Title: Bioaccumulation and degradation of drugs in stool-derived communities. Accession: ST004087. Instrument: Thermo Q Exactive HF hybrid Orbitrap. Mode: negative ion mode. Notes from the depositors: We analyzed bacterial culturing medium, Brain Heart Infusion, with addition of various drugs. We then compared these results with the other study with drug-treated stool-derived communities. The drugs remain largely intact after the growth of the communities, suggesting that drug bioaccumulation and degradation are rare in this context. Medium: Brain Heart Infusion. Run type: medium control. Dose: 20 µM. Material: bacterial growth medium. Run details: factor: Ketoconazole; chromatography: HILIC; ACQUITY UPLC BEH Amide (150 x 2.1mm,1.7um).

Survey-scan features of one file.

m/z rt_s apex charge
115.920 20 1.5e6 -
187.941 20 9.0e5 -
299.919 20 8.6e5 1
144.923 20 8.0e5 -
232.931 20 4.4e5 1
218.929 20 3.4e5 -
163.897 20 3.1e5 -
362.876 20 2.9e5 1
150.941 20 2.6e5 -
148.043 20 2.4e5 -
265.851 20 2.3e5 -
146.965 20 2.1e5 -
229.937 20 1.9e5 -
221.903 20 1.9e5 -
140.912 20 1.5e5 -
220.926 20 1.3e5 -
257.035 21 1.0e6 -
231.033 21 3.6e5 -
282.959 21 3.2e5 -
128.959 21 2.0e5 -
277.021 21 1.5e5 -
197.963 21 1.3e5 -
135.970 21 2.6e5 -
240.911 21 2.4e5 -
136.909 21 1.5e5 -
102.956 21 1.5e5 -
326.903 21 1.4e5 -
180.973 21 1.4e5 -
228.070 21 1.3e5 -
203.002 22 5.9e5 1
587.383 22 5.9e5 1
258.916 22 3.4e5 -
129.936 22 2.5e5 -
89.024 22 4.3e5 -
180.899 22 3.2e5 -
188.986 22 2.1e5 -
233.154 22 5.2e5 -
220.147 22 2.6e5 -
250.145 22 2.0e5 -
180.030 23 3.8e5 -
365.216 23 3.6e5 -
239.129 23 4.9e5 -
567.392 23 4.6e5 1
130.992 23 2.1e5 -
381.211 23 2.0e5 -
223.134 23 1.5e5 -
61.987 24 1.1e6 -
547.017 24 6.3e5 -
545.019 24 3.5e5 -
403.307 24 1.5e6 1
365.247 24 7.5e5 1
118.050 24 5.3e5 -
104.034 24 4.9e5 -
141.045 24 3.6e5 -
695.566 24 2.3e5 -
355.020 24 1.6e5 -
498.229 24 1.4e5 -
375.276 25 1.4e6 1
270.150 25 8.2e5 -
417.286 25 7.3e5 -
387.115 25 5.3e5 -
179.056 25 3.7e5 -
186.056 25 3.1e5 -
196.007 25 2.5e5 -
260.060 25 2.4e5 -
319.039 25 1.5e5 -
470.198 25 1.5e5 -
141.001 25 1.3e6 -
293.176 25 1.2e6 1
180.066 25 1.2e6 -
228.103 25 7.1e5 -
290.119 25 6.8e5 -
194.118 25 6.6e5 -
198.150 25 6.6e5 -
166.087 25 5.3e5 -
309.171 25 5.2e5 -
367.232 25 5.2e5 -
253.145 25 2.6e5 -
206.082 25 2.5e5 -
337.030 25 1.8e5 -
323.014 25 1.8e5 -
253.011 25 1.5e5 -
202.051 25 1.4e5 -
172.040 25 1.2e6 -
164.035 25 1.1e6 -
123.008 25 9.2e5 -
214.087 25 8.9e5 -
459.280 25 7.0e5 -
241.010 25 6.9e5 -
299.161 25 6.5e5 -
184.134 25 6.2e5 -
214.108 25 6.2e5 -
313.177 25 6.1e5 -
155.873 25 6.0e5 -
172.080 25 5.7e5 -
135.044 25 5.2e5 -
255.026 25 4.9e5 -
228.160 25 4.3e5 -
109.029 25 4.2e5 -
173.093 25 4.1e5 -
